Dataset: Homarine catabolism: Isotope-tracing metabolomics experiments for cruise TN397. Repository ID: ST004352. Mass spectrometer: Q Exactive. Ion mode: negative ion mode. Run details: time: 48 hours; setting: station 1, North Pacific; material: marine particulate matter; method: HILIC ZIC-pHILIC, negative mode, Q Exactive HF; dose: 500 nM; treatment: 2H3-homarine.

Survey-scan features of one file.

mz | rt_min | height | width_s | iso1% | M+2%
108.0192 | 3.16 | 2.7e5 | 5 | - | -
158.0715 | 3.16 | 9.0e4 | 22 | - | -
137.0540 | 3.16 | 5.8e4 | 17 | - | -
61.0045 | 3.19 | 9.8e4 | 17 | - | -
289.0931 | 3.19 | 7.6e4 | 36 | - | -
101.0344 | 3.19 | 6.4e4 | 40 | - | -
238.1275 | 3.20 | 5.9e4 | 27 | - | -
124.0442 | 3.20 | 3.5e4 | 7 | - | -
96.0443 | 3.22 | 6.4e4 | 49 | - | -
117.0190 | 3.22 | 4.8e4 | 12 | - | -
122.0349 | 3.23 | 4.4e5 | 19 | - | -
124.0505 | 3.23 | 4.4e5 | 35 | - | -
111.0553 | 3.23 | 4.4e5 | 20 | - | -
76.9868 | 3.23 | 3.4e5 | 4 | - | -
138.0663 | 3.23 | 3.1e5 | 13 | - | -
93.0082 | 3.23 | 2.9e5 | 12 | - | -
94.0399 | 3.23 | 1.2e5 | 16 | - | -
112.0505 | 3.23 | 9.2e4 | 27 | - | -
117.0196 | 3.23 | 9.2e4 | 11 | - | -
109.9408 | 3.23 | 8.0e4 | 9 | - | -
222.9697 | 3.23 | 6.1e4 | 11 | - | -
96.0192 | 3.23 | 5.8e4 | 11 | - | -
126.0298 | 3.23 | 4.4e4 | 10 | - | -
176.0570 | 3.23 | 4.3e4 | 26 | - | -
147.0667 | 3.25 | 4.1e5 | 34 | - | -
84.0079 | 3.25 | 2.0e5 | 257 | - | -
173.0825 | 3.25 | 2.0e5 | 18 | - | -
123.0666 | 3.25 | 1.5e5 | 19 | - | -
160.0508 | 3.25 | 1.5e5 | 15 | - | -
191.0931 | 3.25 | 1.1e5 | 11 | - | -
61.0359 | 3.25 | 1.1e5 | 22 | - | -
210.0782 | 3.25 | 9.6e4 | 12 | - | -
146.0543 | 3.25 | 8.4e4 | 5 | - | -
201.0888 | 3.25 | 7.9e4 | 14 | - | -
203.0933 | 3.25 | 7.4e4 | 19 | - | -
199.0733 | 3.25 | 6.1e4 | 30 | - | -
80.9157 | 3.25 | 5.6e4 | 20 | - | -
93.0195 | 3.25 | 5.1e4 | 16 | - | -
149.0540 | 3.25 | 4.4e4 | 12 | - | -
117.0447 | 3.26 | 6.5e4 | 12 | - | -
187.0732 | 3.26 | 6.4e4 | 16 | - | -
95.0239 | 3.28 | 4.4e5 | 16 | - | -
69.0082 | 3.28 | 2.1e5 | 20 | - | -
121.0396 | 3.28 | 2.1e5 | 19 | - | -
135.0302 | 3.28 | 1.1e5 | 25 | - | -
152.0456 | 3.28 | 1.0e5 | 18 | - | -
61.0270 | 3.28 | 9.7e4 | 25 | - | -
140.0456 | 3.28 | 9.2e4 | 16 | - | -
137.0459 | 3.28 | 8.3e4 | 13 | - | -
164.0457 | 3.28 | 7.4e4 | 22 | - | -
228.0887 | 3.28 | 5.1e4 | 9 | - | -
154.0613 | 3.28 | 5.1e4 | 16 | - | -
129.0295 | 3.28 | 4.7e4 | 16 | - | -
191.0567 | 3.28 | 4.7e4 | 16 | - | -
90.0086 | 3.29 | 3.9e5 | 11 | - | -
157.0512 | 3.29 | 3.8e5 | 12 | 13 | -
116.0243 | 3.29 | 2.3e5 | 12 | - | -
107.0369 | 3.29 | 1.6e5 | 14 | - | -
156.0558 | 3.29 | 1.1e5 | 15 | - | -
213.0888 | 3.29 | 1.1e5 | 14 | - | -
204.0885 | 3.29 | 9.3e4 | 5 | - | -
155.0354 | 3.29 | 8.5e4 | 23 | - | -
146.0463 | 3.29 | 8.4e4 | 25 | - | -
93.0446 | 3.29 | 7.6e4 | 15 | - | -
176.0823 | 3.29 | 6.7e4 | 9 | - | -
196.0624 | 3.29 | 6.6e4 | 36 | - | -
178.0615 | 3.29 | 6.3e4 | 14 | - | -
211.0733 | 3.29 | 5.5e4 | 8 | - | -
473.2830 | 3.29 | 5.1e4 | 27 | - | -
134.0461 | 3.29 | 4.8e4 | 11 | - | -
164.0651 | 3.29 | 4.5e4 | 11 | - | -
116.0342 | 3.29 | 4.3e4 | 12 | - | -
164.0568 | 3.29 | 4.3e4 | 8 | - | -
108.0385 | 3.31 | 1.0e5 | 16 | - | -
158.0351 | 3.32 | 5.7e4 | 8 | - | -
167.0532 | 3.32 | 4.5e4 | 5 | - | -
104.0243 | 3.35 | 1.5e5 | 25 | - | -
117.0193 | 3.35 | 9.9e4 | 5 | - | -
115.0030 | 3.35 | 5.4e4 | 18 | - | -
157.0113 | 3.35 | 5.1e4 | 29 | - | -
132.0193 | 3.35 | 4.4e4 | 10 | - | -
89.0133 | 3.37 | 2.0e5 | 20 | - | -
110.9746 | 3.38 | 2.7e5 | 14 | - | -
61.0359 | 3.38 | 1.3e5 | 12 | - | -
160.9717 | 3.38 | 9.8e4 | 10 | - | -
199.1699 | 3.38 | 7.8e4 | 40 | - | -
96.0443 | 3.38 | 5.3e4 | 7 | - | -
228.0696 | 3.38 | 4.9e4 | 14 | - | -
61.0015 | 3.40 | 3.1e5 | 5 | - | -
213.0734 | 3.40 | 9.4e4 | 15 | - | -
248.9006 | 3.40 | 4.5e4 | 6 | - | -
178.0264 | 3.42 | 1.5e5 | 21 | 23 | -
357.0618 | 3.42 | 9.6e4 | 16 | - | -
61.0430 | 3.43 | 5.6e4 | 15 | - | -
211.9121 | 3.45 | 4.8e4 | 15 | - | -
128.0342 | 3.45 | 4.7e4 | 10 | - | -
78.9177 | 3.45 | 3.8e4 | 11 | - | -
122.0236 | 3.46 | 9.8e4 | 12 | - | -
95.0239 | 3.48 | 3.6e5 | 13 | - | -
107.0239 | 3.48 | 3.1e5 | 26 | - | -
